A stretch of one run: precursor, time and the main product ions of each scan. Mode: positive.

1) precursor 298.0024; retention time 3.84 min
274.9946 8
256.9772 60
214.9709 8
154.9422 8
136.0688 26
123.0813 8
98.9790 100
84.0534 4
75.0349 4
74.9315 8
74.0993 4
61.0112 4
54.9895 4
40.9254 4

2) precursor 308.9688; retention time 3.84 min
194.9357 14
178.1316 7
170.9999 7
170.0712 7
154.9142 7
153.1038 7
150.9793 7
142.0345 7
136.0622 7
98.9776 21
70.0643 7
61.0595 7
59.0599 100
46.0673 7

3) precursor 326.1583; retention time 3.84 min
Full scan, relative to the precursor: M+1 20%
194.9318 3
194.1086 100
149.0515 3
124.0546 3
104.0794 3

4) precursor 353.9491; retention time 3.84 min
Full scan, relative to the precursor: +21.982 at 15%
341.9237 60
340.9239 40
312.9153 40
293.9982 40
285.9074 100
199.9813 40
194.1105 60
89.9528 40
80.0450 20
70.0679 20
60.9322 20
60.0566 20
59.0610 100
42.0351 20

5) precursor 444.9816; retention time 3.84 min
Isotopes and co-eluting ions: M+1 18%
402.9732 29
354.9453 29
341.0251 29
312.9327 100
282.9258 14
260.9644 14
254.9267 14
243.2627 14
220.9462 14
207.1231 14
199.9276 14
140.0184 14
95.8568 14
73.0301 14

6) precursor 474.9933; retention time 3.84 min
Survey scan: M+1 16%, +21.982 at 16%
414.9722 100
384.9545 60
360.9624 40
354.9427 60
342.9509 80
312.9427 40
282.9211 20
270.9174 60
225.8234 20
214.2297 20
128.1609 20
119.9443 20
58.0662 20
44.0412 20

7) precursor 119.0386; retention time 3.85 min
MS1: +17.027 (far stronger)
91.0558 100
86.1028 33
62.0231 29
60.0468 29
59.0718 67
58.0662 100
57.9174 29
56.0598 29
50.9089 29
47.9997 29
45.9882 29
43.9946 33
42.9503 29
41.0370 33

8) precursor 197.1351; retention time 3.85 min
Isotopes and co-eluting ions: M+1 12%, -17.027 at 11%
197.1376 27
151.1261 100
110.0658 9
87.0076 3
84.0148 3
83.0758 3
82.0669 36
81.0364 3
72.9401 3
70.9577 6
70.0679 6
56.9662 6
55.0552 3
53.0058 6

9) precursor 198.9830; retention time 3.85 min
144.9586 38
136.1131 38
130.9329 25
126.9720 74
116.9723 25
99.9841 25
98.9776 100
97.0036 25
85.9425 25
81.0364 25
65.0089 25
56.9705 25
54.9843 25
43.0185 25

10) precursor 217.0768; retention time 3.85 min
127.0781 8
116.9921 8
111.0499 12
98.9762 100
84.0483 8
83.0527 4
74.9315 8
71.9508 4
69.0727 4
68.8813 4
56.9652 4
55.0542 8
44.9929 4
43.0102 4

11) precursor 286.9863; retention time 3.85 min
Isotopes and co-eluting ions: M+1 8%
257.0425 8
214.9647 100
198.9631 51
196.9501 51
172.9498 13
154.9387 77
112.9223 4
111.0337 4
100.0782 8
98.9804 17
95.0850 8
81.0490 4
69.9338 4
59.9456 4

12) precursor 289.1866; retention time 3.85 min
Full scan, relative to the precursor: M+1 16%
214.9647 50
198.9809 50
174.0920 50
172.9442 50
156.0655 50
154.9369 50
117.0529 25
113.0568 25
112.0534 25
100.0445 100
60.0806 50
57.0352 25
56.0482 25
46.0683 25

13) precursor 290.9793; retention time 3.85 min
273.9957 50
243.2649 100
218.9682 50
202.9675 50
159.0379 100
156.1902 50
154.9369 50
138.9727 50
128.9880 100
124.0389 50
112.0727 50
100.0445 50
98.9748 50
45.9806 50

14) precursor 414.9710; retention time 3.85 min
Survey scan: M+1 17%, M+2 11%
294.9484 20
288.9476 20
282.9140 20
276.7780 20
270.9221 80
257.8227 20
256.9704 100
256.2050 20
234.9076 20
233.9952 20
226.9060 20
224.9647 20
218.0852 20
125.0238 20

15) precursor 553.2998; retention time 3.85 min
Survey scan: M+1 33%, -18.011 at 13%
311.2643 100
237.2332 30
193.0097 15
183.1197 15
155.0174 45
140.1747 15
135.1180 15
121.1045 15
95.0878 15
92.1156 15
81.0731 30
77.1113 15
75.9005 15
60.9497 15

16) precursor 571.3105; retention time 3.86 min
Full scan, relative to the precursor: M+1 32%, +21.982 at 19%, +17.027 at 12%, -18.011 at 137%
450.9892 15
420.9714 15
311.2792 100
263.1667 8
247.1866 8
237.2245 15
209.8361 8
155.0209 15
135.1229 8
101.0210 8
97.9930 8
65.0372 8
47.9014 8
40.0580 8

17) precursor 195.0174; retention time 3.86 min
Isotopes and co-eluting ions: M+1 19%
167.0987 11
158.8376 11
153.8699 11
136.0245 22
126.0378 11
123.0080 100
113.0074 11
110.0967 11
94.9987 33
92.0347 11
85.0199 22
82.0172 33
67.0012 11
51.0062 11

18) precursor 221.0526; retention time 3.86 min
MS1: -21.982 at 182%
207.9126 50
189.0974 100
186.0851 50
164.1452 50
161.9684 50
158.0910 50
157.0802 50
151.9357 50
123.0049 100
113.0254 50
98.9804 50
95.0590 50
68.9641 50
62.9997 50

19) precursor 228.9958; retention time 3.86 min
183.0988 50
146.9297 75
116.0727 100
100.9730 25
98.9790 25
94.9466 25
86.1002 100
84.9966 25
84.0805 25
70.0655 75
69.0762 25
56.9641 50
44.0505 25
41.0424 25

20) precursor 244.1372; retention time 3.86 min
112.0533 22
101.0620 3
85.0303 100
83.0488 11
60.0817 4
57.0341 2
55.0542 4

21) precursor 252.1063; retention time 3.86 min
155.1206 5
150.9741 7
138.0959 10
128.9879 100
122.9737 5
112.0548 7
110.9803 5
100.9942 69
99.9812 5
86.0206 5
85.0290 44
83.0501 5
56.9662 32
43.0185 5

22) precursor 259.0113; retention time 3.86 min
252.1853 30
128.9879 45
127.0702 59
126.0694 30
99.9798 45
98.9762 100
95.0302 15
85.0290 15
84.0611 15
83.0501 15
77.0484 15
68.9594 15
56.9652 15
52.0635 15

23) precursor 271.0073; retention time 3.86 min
220.0946 13
219.0887 16
198.9848 16
176.0985 26
175.0984 10
152.0761 100
150.0637 16
149.0823 10
134.0663 16
128.9879 60
100.9956 26
98.9762 13
94.0709 7
56.9641 16

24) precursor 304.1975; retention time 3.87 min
191.1049 40
142.1265 40
128.9879 60
111.1210 60
110.0613 20
107.0829 20
98.9776 20
86.0963 100
85.0238 20
81.0680 20
74.0642 20
69.0692 40
59.0610 20
46.0654 40

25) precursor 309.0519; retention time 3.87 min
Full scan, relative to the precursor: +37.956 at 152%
219.0014 15
194.9298 15
191.0330 15
152.9195 8
143.0394 8
142.0311 8
140.0183 8
123.0657 8
122.0683 8
101.0577 8
98.9832 8
59.0620 100
53.9090 8
42.0342 30

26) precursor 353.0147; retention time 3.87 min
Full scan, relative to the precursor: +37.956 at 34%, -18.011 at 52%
271.0076 43
262.9888 21
256.9794 43
253.1279 21
238.9745 21
220.9754 32
216.9949 21
198.9848 100
172.9627 21
135.0085 21
118.0723 21
98.9748 21
97.0382 11
59.0620 21

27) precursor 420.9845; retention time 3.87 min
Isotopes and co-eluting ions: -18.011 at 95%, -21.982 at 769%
380.0098 100
376.2712 100
361.0744 100
301.0132 100
255.0770 50
238.9615 50
198.9808 100
190.9747 50
181.1699 50
153.0534 50
116.0742 50
114.0812 50
104.9946 50
70.0702 50

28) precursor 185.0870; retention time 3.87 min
144.1357 7
112.9238 10
112.0072 10
102.9697 100
102.0136 7
100.9899 3
83.9993 17
83.0027 7
81.8773 3
75.9458 3
58.9789 17
58.0651 7
42.9798 3
40.0100 7

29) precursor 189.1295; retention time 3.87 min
155.0593 20
143.1218 20
115.0740 20
106.9666 20
102.9711 20
98.9790 100
87.0600 20
86.1002 51
84.0805 20
75.0544 20
72.0820 20
69.0692 31
56.9683 20
41.0379 10

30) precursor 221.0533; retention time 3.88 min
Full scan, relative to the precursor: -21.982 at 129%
158.0610 100
155.0646 100
133.0772 100
132.0481 100
130.0676 100
102.9683 100
100.9829 100
98.9706 100
79.1010 100
67.8934 100
62.9830 100
56.8941 100
55.0062 100
53.9791 100

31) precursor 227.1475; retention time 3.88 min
227.1495 100
126.0252 60
114.8902 20
112.9313 20
112.0786 20
111.0055 20
110.0761 20
102.9711 40
98.9804 20
96.0853 40
84.9979 40
84.0843 100
77.0138 20
70.0690 40

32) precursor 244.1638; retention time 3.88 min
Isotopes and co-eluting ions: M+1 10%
144.1087 4
112.0548 30
101.0605 7
85.0303 100
83.0501 6
60.0827 5
57.0341 2

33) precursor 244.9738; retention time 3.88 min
170.0345 11
154.9386 11
142.0361 41
114.0391 14
113.0553 14
112.9253 11
112.0563 18
102.9697 29
102.0406 11
86.0311 31
85.0290 100
80.0513 14
70.0655 8
57.0341 8

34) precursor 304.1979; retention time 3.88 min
201.0937 52
191.1068 35
142.1232 35
104.0564 17
102.9654 35
91.0625 17
86.0950 100
85.0316 52
84.0508 17
74.0593 70
69.0388 17
53.9141 17
51.9359 17
46.0673 17

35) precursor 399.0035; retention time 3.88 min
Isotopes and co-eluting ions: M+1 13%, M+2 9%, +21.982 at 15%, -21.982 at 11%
340.9290 78
338.9804 96
316.9981 78
308.9700 47
284.9718 47
278.9637 47
266.9625 78
256.9771 47
244.9797 31
238.9680 31
236.9432 63
226.9610 100
214.9626 47
194.9376 31

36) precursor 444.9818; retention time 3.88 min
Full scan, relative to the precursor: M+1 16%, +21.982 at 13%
384.9626 38
338.9778 29
325.0126 19
312.9301 100
308.9749 19
199.8342 10
189.0685 10
175.8133 10
173.0976 10
122.1413 10
114.9655 10
73.0469 10
62.9295 10
53.0487 10

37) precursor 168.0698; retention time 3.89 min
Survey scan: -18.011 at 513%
150.0654 100
122.0637 67
103.0624 67
95.0699 33
94.0654 67
93.0622 33
85.9724 33
84.9966 67
81.0477 33
79.0573 33
77.0398 33
67.0576 67
64.9511 33
53.9936 33

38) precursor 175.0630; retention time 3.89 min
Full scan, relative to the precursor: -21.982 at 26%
130.0724 10
116.0727 10
115.0605 10
98.9790 30
98.0611 20
88.0186 10
84.0470 30
74.0243 10
72.0844 10
71.0524 20
70.0655 100
60.0501 10
59.0502 10
56.9662 10

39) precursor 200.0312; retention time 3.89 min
154.0478 78
119.0777 47
118.0677 54
117.0590 2
98.9776 100
91.0571 11
71.9544 3
54.9874 4

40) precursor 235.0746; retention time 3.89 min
235.0735 14
192.1613 14
154.0478 56
119.0777 28
118.0708 62
111.0440 14
98.9790 100
91.0558 21
82.0567 7
81.0718 7
69.0341 7
63.9593 7
56.9683 7
54.9885 14

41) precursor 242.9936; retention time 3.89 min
235.1834 50
111.0588 50
102.9726 25
100.9857 75
100.1148 25
99.9812 25
98.9804 100
97.1046 25
83.9169 25
82.9848 25
61.0123 25
52.0494 25
48.9586 25
45.0335 25

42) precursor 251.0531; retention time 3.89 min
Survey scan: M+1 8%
223.9877 63
196.9856 14
131.0021 34
104.0521 14
98.9762 100
95.0494 7
86.9761 7
84.0495 7
82.9810 7
76.0230 7
74.0654 7
59.0502 14
56.9620 7
56.0535 7

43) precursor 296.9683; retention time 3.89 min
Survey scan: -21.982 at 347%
256.9727 28
214.9646 100
196.9442 28
181.0564 28
154.9351 28
133.8321 28
131.1694 14
130.0532 14
111.8823 14
110.0776 14
109.8683 14
98.9776 55
95.8870 14
70.9660 14

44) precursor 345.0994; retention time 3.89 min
345.0988 100
286.9872 40
274.9899 40
256.9704 80
130.9393 40
110.9877 40
104.9903 20
98.9874 20
87.9329 20
86.0976 20
73.0854 20
72.0832 40
70.9245 20
70.0702 40

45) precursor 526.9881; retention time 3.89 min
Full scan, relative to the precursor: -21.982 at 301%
466.9792 100
368.7012 67
328.0499 33
315.7408 33
286.0571 33
285.2448 33
277.0890 33
243.0062 33
155.0156 67
98.8742 33
83.0770 33
69.0131 33
47.9354 33
43.0646 33

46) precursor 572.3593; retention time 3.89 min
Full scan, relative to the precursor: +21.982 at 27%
340.2702 100
326.7936 33
276.0443 33
263.1347 33
262.1280 33
243.7999 33
181.8989 33
179.0537 67
176.0351 33
170.0254 33
115.9698 33
93.0731 33
76.0206 33
46.8980 33

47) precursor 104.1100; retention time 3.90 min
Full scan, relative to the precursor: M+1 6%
104.1123 12
78.0484 19
77.0410 12
60.0828 100
59.0728 19
58.0662 46
53.0160 6
52.0250 6
45.9091 5
45.0353 31
44.0514 31
43.9265 5
43.0231 5
41.0415 5

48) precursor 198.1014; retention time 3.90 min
98.9776 100
71.9532 3
56.9652 3
54.9864 4

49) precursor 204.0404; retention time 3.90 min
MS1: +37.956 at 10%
190.0262 48
172.0140 32
158.0222 32
102.9740 80
98.9790 100
84.0431 32
81.9982 48
72.9604 32
71.9544 48
67.9837 80
65.9642 32
60.9607 32
58.9778 16
56.9662 48

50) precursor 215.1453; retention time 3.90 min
154.9386 27
142.9588 18
114.9535 9
113.9911 9
112.9268 27
104.9903 9
98.9762 100
96.0013 9
83.9967 9
83.0040 9
81.0503 9
77.9292 9
60.9596 18
56.9652 18

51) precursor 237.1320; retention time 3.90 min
128.1036 30
125.0741 100
113.9731 15
108.0493 15
107.0655 15
100.0571 15
98.9790 15
96.0013 15
87.0469 30
83.0156 15
80.0500 15
72.0057 15
56.9662 15
56.0545 15

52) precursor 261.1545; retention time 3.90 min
143.0092 12
142.0344 12
141.0096 12
130.0387 12
125.0678 24
120.0890 12
102.9697 12
102.0605 12
99.9869 12
98.9776 100
97.0520 12
84.0470 12
72.0820 49
55.0542 12

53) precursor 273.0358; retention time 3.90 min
200.9762 33
192.1009 33
179.0199 33
165.0666 29
161.9595 29
159.9341 29
158.0398 29
157.0643 33
146.8786 33
121.0797 33
112.0504 33
98.9762 100
97.0659 67
58.9606 33

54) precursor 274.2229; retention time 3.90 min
213.0178 25
184.2358 25
183.9899 25
166.0485 25
165.0450 25
154.9369 25
144.1155 25
129.1077 50
120.0766 25
91.0571 25
88.0792 25
86.1015 50
84.0843 100
41.9668 25

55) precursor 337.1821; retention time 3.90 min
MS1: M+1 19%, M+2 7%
216.1097 31
204.0401 3
198.1016 100
182.0904 6
154.0861 6
122.0746 18
120.0828 6
78.9836 3

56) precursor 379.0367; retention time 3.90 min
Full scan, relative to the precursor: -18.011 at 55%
233.0567 20
224.1517 20
216.1180 40
214.1494 20
204.0401 20
198.0997 100
183.9765 20
179.8915 20
166.0938 40
144.0851 20
122.0653 20
112.9029 20
95.9421 20
52.0717 20

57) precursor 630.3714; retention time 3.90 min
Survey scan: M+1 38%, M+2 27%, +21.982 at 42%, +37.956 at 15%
612.3683 100
572.1830 100
442.2514 100
329.1708 50
311.1477 50
272.1355 50
234.1178 50
230.8948 50
214.9399 50
180.0424 50
159.9448 50
159.1690 50
142.9403 50
68.0081 50

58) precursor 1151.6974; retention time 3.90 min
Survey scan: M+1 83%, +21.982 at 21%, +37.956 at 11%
1151.7113 100
1120.7823 19
642.3536 19
369.0116 9
363.4123 9
307.1127 9
260.7260 9
255.8474 9
255.2948 9
139.9352 9
112.9074 9
107.9062 9
100.0993 9
96.0219 9

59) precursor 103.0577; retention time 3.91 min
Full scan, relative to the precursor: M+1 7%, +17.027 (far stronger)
103.0581 13
77.0410 100
53.0416 8
51.0253 31
50.0164 9

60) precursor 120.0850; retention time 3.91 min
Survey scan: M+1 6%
120.0858 9
118.0692 2
105.0479 5
103.0567 94
102.0505 4
93.0716 5
91.0571 32
77.0397 100
65.0394 4
53.0395 10
51.0233 5
42.0351 3

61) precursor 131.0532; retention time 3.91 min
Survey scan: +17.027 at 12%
120.0827 9
118.0676 9
105.0464 17
103.0552 85
102.0519 5
93.0771 3
91.0571 48
81.0350 3
77.0397 100
71.0690 3
65.0394 5
53.0385 13
51.0253 9
50.0174 3

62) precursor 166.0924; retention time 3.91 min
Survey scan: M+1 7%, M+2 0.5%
120.0858 100
103.0581 71
93.0730 10
91.0571 5
79.0560 6
77.0410 9

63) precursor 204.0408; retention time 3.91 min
190.0184 26
158.0380 13
146.0622 20
144.0834 18
143.0780 21
118.0692 60
115.0619 10
102.9725 13
81.9968 10
79.9821 10
71.9520 10
67.9825 100
65.9664 31
56.9651 36

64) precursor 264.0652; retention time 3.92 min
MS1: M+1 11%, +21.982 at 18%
204.0379 43
190.0261 28
186.0275 36
176.0443 35
174.0288 9
172.0120 10
160.0478 27
158.0291 11
147.0166 50
98.9776 45
81.9956 9
72.9616 7
67.9825 100
56.9651 22

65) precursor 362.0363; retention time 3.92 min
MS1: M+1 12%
362.0363 38
270.9751 99
269.9720 48
214.9604 100
204.0379 38
190.0222 29
186.0275 29
174.0288 19
160.9968 19
147.0183 19
130.0643 19
98.9748 19
67.9837 19
56.9641 19

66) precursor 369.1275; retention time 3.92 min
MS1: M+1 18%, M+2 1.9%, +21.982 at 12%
369.1248 5
351.1136 2
222.0504 3
204.0399 100
186.0255 6
176.0462 6
166.0901 2
160.0478 4
147.0149 7
120.0843 4
67.9825 6
56.9641 3

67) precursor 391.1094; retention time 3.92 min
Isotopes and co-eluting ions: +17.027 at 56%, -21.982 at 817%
391.1082 92
300.0410 11
299.0388 6
244.0347 10
226.0218 5
222.0546 6
204.0379 100
186.0236 9
176.0425 8
174.0325 5
167.0405 6
149.0256 14
120.0843 8
57.0702 5

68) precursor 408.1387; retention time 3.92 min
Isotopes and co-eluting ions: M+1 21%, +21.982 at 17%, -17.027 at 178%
408.1437 4
391.1082 3
363.1201 7
261.0664 9
243.0499 100
204.0359 12
199.0620 2
197.0427 3
186.0255 3
156.0163 4

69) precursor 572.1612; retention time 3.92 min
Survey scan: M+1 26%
572.1559 100
518.6221 1
481.0967 2
480.0892 1
425.3045 1
425.0814 1
407.0825 2
388.1012 1
261.0618 1
243.0521 5
205.0993 1
204.0420 1
156.0145 1
76.0205 1

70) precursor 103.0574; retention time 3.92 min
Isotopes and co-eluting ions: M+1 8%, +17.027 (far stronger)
103.0568 12
77.0410 100
53.0416 13
51.0243 32
50.0155 7

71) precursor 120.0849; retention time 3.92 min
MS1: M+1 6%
120.0828 6
118.0677 2
105.0465 4
103.0582 84
102.0477 3
93.0717 3
91.0572 31
77.0410 100
65.0395 2
53.0396 9
51.0243 4

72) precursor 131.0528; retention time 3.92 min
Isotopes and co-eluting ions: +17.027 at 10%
120.0813 6
119.0778 3
105.0508 7
103.0568 84
102.0506 6
93.0690 3
91.0572 11
80.0501 2
77.0398 100
65.0418 3
53.0396 19
51.0253 10
50.0184 4
42.0333 2

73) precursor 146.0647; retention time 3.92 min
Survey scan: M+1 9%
118.0662 48
117.0605 25
102.0463 2
100.0276 5
91.0558 100
90.0488 5
77.0398 5
72.0820 7
65.0395 7
62.9273 2
61.0079 5
58.9973 10
55.0542 2
41.0379 5

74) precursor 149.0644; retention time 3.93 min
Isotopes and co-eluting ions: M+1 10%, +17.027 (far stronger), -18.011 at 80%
121.0442 8
103.0553 100
102.0491 8
94.0082 4
93.0704 39
91.0545 32
79.0561 73
77.9652 4
77.0410 92
65.0384 57
53.0406 16
51.0253 4
45.0005 4
40.9821 4

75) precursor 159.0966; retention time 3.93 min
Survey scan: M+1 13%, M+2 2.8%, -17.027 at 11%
159.0928 10
143.0798 10
142.0663 34
140.0500 8
132.0853 77
130.0676 68
117.0605 100
116.0546 8
115.0575 73
105.0724 12
98.9762 26
91.0572 14
71.9544 7
54.9864 10

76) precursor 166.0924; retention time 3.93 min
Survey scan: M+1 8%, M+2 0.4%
120.0875 100
107.0524 2
103.0568 75
93.0731 11
91.0572 5
79.0561 7
77.0410 10

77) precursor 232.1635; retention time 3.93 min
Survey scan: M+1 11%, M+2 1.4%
85.0316 100
60.0817 3

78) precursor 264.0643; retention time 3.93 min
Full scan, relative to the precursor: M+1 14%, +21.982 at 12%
204.0381 10
190.0243 4
186.0295 10
176.0445 8
174.0308 2
160.0479 4
158.0328 2
147.0150 10
144.1071 3
98.9762 8
85.0316 100
67.9826 24
60.0817 5
56.9662 5

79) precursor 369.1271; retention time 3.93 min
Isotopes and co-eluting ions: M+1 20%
369.1305 5
222.0506 6
204.0401 100
190.0205 2
186.0276 7
176.0445 10
174.0271 2
172.0140 2
160.9970 3
160.0444 5
147.0150 11
120.0828 4
67.9826 9
56.9652 6

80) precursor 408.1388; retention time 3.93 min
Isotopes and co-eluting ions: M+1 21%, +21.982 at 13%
408.1440 3
391.1058 3
363.1151 3
261.0643 5
243.0545 100
204.0401 15
199.0622 3
197.0468 2
195.0280 3
186.0276 3
156.0164 3
120.0828 2

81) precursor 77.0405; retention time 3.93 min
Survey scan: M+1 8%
74.0158 100
58.8225 43
58.6115 43
57.9805 43
56.0524 50
54.0732 43
52.9495 43
51.0253 100
50.0155 43
49.0176 43
45.7892 50
44.0197 43
43.0544 50
42.9208 43

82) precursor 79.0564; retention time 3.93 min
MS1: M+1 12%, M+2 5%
79.0548 6
77.0423 100
76.8105 12
65.0066 12
53.0467 6
52.8647 6
52.0200 6
51.0243 80
50.0184 12
46.9934 5
46.0416 5
44.0589 6
42.4406 6
42.0351 5

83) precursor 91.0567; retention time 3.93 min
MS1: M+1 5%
91.0585 32
77.0398 6
65.0372 100
63.0221 13
62.0175 13
59.9162 6
55.0750 6
54.0132 6
53.0365 6
51.0233 6
49.9181 6
48.9095 6
44.0169 6
41.0424 13

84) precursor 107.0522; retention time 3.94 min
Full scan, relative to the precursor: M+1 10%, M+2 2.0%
105.0508 9
91.0598 5
89.0156 5
79.0598 24
77.0398 100
55.0052 5
53.0436 9
52.0139 5
51.0253 14
50.0155 5
49.0334 4
45.9834 4
42.9135 4
41.9859 4

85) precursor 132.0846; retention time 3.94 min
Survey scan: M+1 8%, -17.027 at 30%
132.0853 51
130.0692 51
117.0620 100
115.0620 51
105.0710 51
103.0539 20
91.0572 20
90.0475 20
89.0421 20
79.0573 31
78.0471 20
77.0386 31
65.0406 20
62.9317 41

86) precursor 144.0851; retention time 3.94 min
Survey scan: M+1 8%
144.0852 100
128.0655 10
127.0544 15
118.0662 10
117.0727 62
116.0500 20
115.0575 79
102.9712 15
91.0545 59
84.0856 10
77.0447 10
56.0524 10
43.0212 5
42.0333 5

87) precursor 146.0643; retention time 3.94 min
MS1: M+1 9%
118.0693 69
117.0620 45
100.0220 4
91.0545 100
90.0501 2
89.0381 2
84.0844 2
72.0820 9
65.0429 4
58.9940 7
57.9367 2
55.0583 2
53.0375 2
41.0280 2

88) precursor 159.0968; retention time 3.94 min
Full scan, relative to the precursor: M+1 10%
159.0964 7
143.0765 5
142.0680 24
140.0533 5
132.0837 84
130.0676 71
118.0662 4
117.0605 100
116.0515 7
115.0560 60
105.0710 10
98.9777 12
93.0595 5
91.0545 4

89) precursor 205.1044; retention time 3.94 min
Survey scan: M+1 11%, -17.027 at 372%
188.0766 3
170.0639 8
159.0964 5
146.0640 73
144.0852 22
143.0765 13
142.0696 8
132.0837 14
130.0692 5
118.0693 100
117.0712 4
115.0575 6
91.0558 4

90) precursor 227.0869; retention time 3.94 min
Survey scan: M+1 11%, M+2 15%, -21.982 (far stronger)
188.0746 5
170.0639 10
159.0946 9
146.0674 76
144.0835 34
143.0765 24
142.0696 7
132.0837 25
130.0724 5
118.0693 100
117.0605 5
115.0560 8
91.0545 6
74.0243 3

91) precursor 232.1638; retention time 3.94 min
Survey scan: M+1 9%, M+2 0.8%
85.0316 100
60.0828 5

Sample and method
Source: Homo sapiens
Mass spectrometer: ABI Sciex 6600 TripleTOF
Preparation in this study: Cells extracted with acetonitrile:methanol:water 2:2:1 with labeled internal standards, homogenized, sonicated, dried, reconstituted in 50% acetonitrile; HILIC (BEH Amide) UPLC with TripleTOF 6600 IDA, positive mode.
Run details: strain: MCF-7; genotype: wild type; material: breast cancer cells; chromatography: Reversed phase; ACQUITY UPLC BEH Amide (100 x 2.1mm,1.7um)
Project: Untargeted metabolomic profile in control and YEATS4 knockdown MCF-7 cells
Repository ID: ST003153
